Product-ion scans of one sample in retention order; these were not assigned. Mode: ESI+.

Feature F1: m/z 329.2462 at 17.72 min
98.9858 15
174.9948 15
251.0044 20
252.9916 20
252.9961 30
329.2488 100

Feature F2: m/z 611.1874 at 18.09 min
341.0272 5
355.0679 11
424.8593 11
425.8326 5
425.8559 5
611.1810 95
611.1915 100

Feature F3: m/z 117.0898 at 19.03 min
54.9929 24
57.0475 24
59.0627 76
59.9400 24
72.0455 24
73.0854 24
74.0999 49
74.1047 49
75.1054 100
98.9706 49
98.9734 76
117.0879 24

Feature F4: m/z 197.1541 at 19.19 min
113.0324 80
113.0399 61
152.9249 80
155.0815 100
155.0956 39

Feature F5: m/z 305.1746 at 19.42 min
57.0816 32
111.1194 100
199.1700 65
200.1683 65
260.8959 65
288.1530 65

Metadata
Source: Homo sapiens
Preparation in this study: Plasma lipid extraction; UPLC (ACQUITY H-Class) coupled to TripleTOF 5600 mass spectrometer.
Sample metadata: material: plasma
Study: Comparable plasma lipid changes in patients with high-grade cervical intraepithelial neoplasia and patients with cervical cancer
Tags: Cervical cancer, Lipid metabolism
